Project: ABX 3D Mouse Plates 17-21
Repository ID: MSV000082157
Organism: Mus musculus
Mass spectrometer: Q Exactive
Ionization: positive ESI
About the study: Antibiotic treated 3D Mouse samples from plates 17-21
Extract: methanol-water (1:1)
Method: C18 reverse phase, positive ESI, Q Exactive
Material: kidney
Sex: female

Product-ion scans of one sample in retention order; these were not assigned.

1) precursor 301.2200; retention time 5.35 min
mz=72.9372; height=3 | mz=81.0701; height=4 | mz=95.0849; height=4 | mz=99.0805; height=3 | mz=117.0702; height=3 | mz=129.0698; height=4 | mz=131.0854; height=5 | mz=143.0854; height=5 | mz=157.1008; height=5 | mz=169.1015; height=4 | mz=199.1108; height=4 | mz=207.8717; height=3 | mz=227.0379; height=11 | mz=243.0319; height=6 | mz=245.0471; height=100 | mz=246.0503; height=6 | mz=255.8827; height=5 | mz=283.2060; height=6

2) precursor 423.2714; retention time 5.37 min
mz=152.8823; height=3 | mz=175.8603; height=4 | mz=190.9893; height=4 | mz=209.7589; height=3 | mz=298.2029; height=4 | mz=393.2614; height=5 | mz=423.2771; height=100

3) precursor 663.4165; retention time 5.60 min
mz=58.0491; height=3 | mz=84.9584; height=3 | mz=126.0479; height=4 | mz=184.0738; height=5 | mz=213.0808; height=6 | mz=229.0757; height=34 | mz=231.0899; height=5 | mz=247.0860; height=15 | mz=255.0910; height=7 | mz=269.1062; height=5 | mz=284.8639; height=4 | mz=333.1739; height=30 | mz=351.1838; height=100 | mz=352.1875; height=5 | mz=369.1954; height=64

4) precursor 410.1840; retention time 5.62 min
mz=56.0576; height=8 | mz=124.0417; height=10 | mz=131.0007; height=11 | mz=140.9839; height=13 | mz=157.0159; height=12 | mz=158.9945; height=19 | mz=170.9956; height=17 | mz=174.9900; height=48 | mz=185.0111; height=42 | mz=189.0058; height=80 | mz=203.0228; height=14 | mz=273.0637; height=14 | mz=351.1471; height=58 | mz=369.1556; height=100 | mz=405.9639; height=11

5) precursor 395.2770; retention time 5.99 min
mz=55.0216; height=1 | mz=71.0634; height=1 | mz=98.1377; height=1 | mz=133.9490; height=1 | mz=178.0591; height=2 | mz=313.7256; height=2 | mz=346.2509; height=2 | mz=395.2769; height=100

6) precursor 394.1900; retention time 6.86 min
mz=103.9403; height=6 | mz=116.9839; height=7 | mz=131.0002; height=24 | mz=143.0000; height=7 | mz=153.0201; height=10 | mz=167.0367; height=12 | mz=169.0523; height=7 | mz=170.9953; height=35 | mz=174.9900; height=37 | mz=177.0067; height=8 | mz=187.0260; height=8 | mz=189.0058; height=100 | mz=195.0677; height=7 | mz=199.0258; height=14 | mz=201.0425; height=13 | mz=213.0422; height=26 | mz=278.1060; height=6 | mz=353.1625; height=32 | mz=353.2020; height=10 | mz=370.1779; height=7 | mz=371.1731; height=95 | mz=372.1777; height=12

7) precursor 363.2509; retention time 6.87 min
mz=69.9521; height=2 | mz=184.0725; height=4 | mz=229.9395; height=3 | mz=258.0909; height=3 | mz=319.7558; height=3 | mz=363.2511; height=100

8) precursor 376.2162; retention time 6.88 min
mz=272.0229; height=3 | mz=335.1902; height=47 | mz=353.2000; height=100 | mz=354.2073; height=10 | mz=371.2120; height=14 | mz=376.2133; height=4

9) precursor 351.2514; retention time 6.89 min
mz=67.0547; height=2 | mz=95.0856; height=3 | mz=202.9767; height=2 | mz=351.2505; height=100

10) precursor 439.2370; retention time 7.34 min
mz=89.0599; height=7 | mz=114.1562; height=5 | mz=184.0736; height=11 | mz=319.1944; height=100 | mz=337.2044; height=89 | mz=381.3742; height=6

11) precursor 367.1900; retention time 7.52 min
mz=99.0434; height=5 | mz=116.9718; height=46 | mz=116.9845; height=20 | mz=131.0002; height=10 | mz=138.0755; height=5 | mz=142.9998; height=6 | mz=145.0162; height=11 | mz=157.0157; height=11 | mz=158.9948; height=44 | mz=167.0367; height=8 | mz=170.9948; height=18 | mz=173.0108; height=67 | mz=174.9148; height=5 | mz=174.9900; height=68 | mz=177.0051; height=44 | mz=181.0524; height=5 | mz=185.0106; height=11 | mz=187.0266; height=7 | mz=189.0056; height=60 | mz=191.0206; height=10 | mz=203.0207; height=9 | mz=217.0397; height=6 | mz=285.1363; height=12 | mz=302.1442; height=6 | mz=303.1464; height=100 | mz=321.1569; height=59 | mz=339.1678; height=10

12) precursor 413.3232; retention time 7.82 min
mz=57.0703; height=2 | mz=124.0548; height=2 | mz=169.0165; height=3 | mz=181.0533; height=2 | mz=184.0723; height=4 | mz=189.0058; height=4 | mz=195.0675; height=3 | mz=203.0204; height=3 | mz=209.0837; height=2 | mz=217.0369; height=2 | mz=231.0155; height=3 | mz=245.0324; height=11 | mz=259.0466; height=4 | mz=413.3243; height=100

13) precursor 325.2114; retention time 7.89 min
mz=221.2283; height=3 | mz=233.9006; height=3 | mz=240.7821; height=3 | mz=261.8955; height=13 | mz=293.2074; height=3 | mz=325.2116; height=100

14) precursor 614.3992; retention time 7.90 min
mz=55.9348; height=20 | mz=67.9067; height=4 | mz=71.9296; height=5 | mz=72.9374; height=19 | mz=90.9477; height=12 | mz=144.9586; height=3 | mz=155.9860; height=3 | mz=165.9717; height=3 | mz=275.0725; height=6 | mz=277.0878; height=7 | mz=278.0949; height=5 | mz=289.0873; height=4 | mz=291.1028; height=5 | mz=295.0977; height=4 | mz=324.7331; height=3 | mz=332.1428; height=14 | mz=334.1589; height=100 | mz=335.1640; height=15 | mz=459.9066; height=4

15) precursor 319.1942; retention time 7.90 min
mz=56.9652; height=10 | mz=100.0629; height=5 | mz=225.9786; height=4 | mz=242.8233; height=6 | mz=319.1932; height=100

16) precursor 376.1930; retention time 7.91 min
mz=72.9374; height=4 | mz=237.0574; height=3 | mz=331.1372; height=6 | mz=333.1507; height=19 | mz=334.1672; height=12 | mz=335.1666; height=100 | mz=336.1698; height=10 | mz=351.1631; height=3

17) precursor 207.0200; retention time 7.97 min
mz=115.9640; height=100 | mz=116.9723; height=5 | mz=133.9746; height=27 | mz=165.9914; height=6 | mz=184.0014; height=11

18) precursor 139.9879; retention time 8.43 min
mz=57.9353; height=20 | mz=74.0967; height=5 | mz=98.9613; height=9 | mz=116.9719; height=100 | mz=139.9879; height=3

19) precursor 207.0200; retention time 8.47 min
mz=115.9641; height=100 | mz=116.9718; height=4 | mz=133.9746; height=24 | mz=165.9911; height=5 | mz=184.0015; height=10

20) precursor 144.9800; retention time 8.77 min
mz=62.9295; height=19 | mz=103.9556; height=12 | mz=121.9662; height=100 | mz=144.9820; height=4

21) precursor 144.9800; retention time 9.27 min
mz=62.9295; height=23 | mz=103.9556; height=12 | mz=121.9662; height=100 | mz=144.9821; height=3

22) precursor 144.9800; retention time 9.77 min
mz=62.9294; height=23 | mz=103.9556; height=12 | mz=121.9662; height=100

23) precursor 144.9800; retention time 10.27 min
mz=62.9294; height=19 | mz=103.9555; height=10 | mz=121.9661; height=100 | mz=144.9821; height=4

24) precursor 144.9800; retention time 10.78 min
mz=62.9295; height=20 | mz=103.9555; height=13 | mz=121.9662; height=100

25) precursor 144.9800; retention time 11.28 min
mz=62.9295; height=20 | mz=103.9556; height=13 | mz=121.9661; height=100 | mz=144.9822; height=4

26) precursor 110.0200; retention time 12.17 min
mz=68.9629; height=5 | mz=69.9343; height=25 | mz=70.9422; height=4 | mz=72.9374; height=5 | mz=77.9990; height=18 | mz=87.0042; height=100 | mz=88.0043; height=8 | mz=90.9478; height=3 | mz=96.0094; height=7 | mz=97.0096; height=3
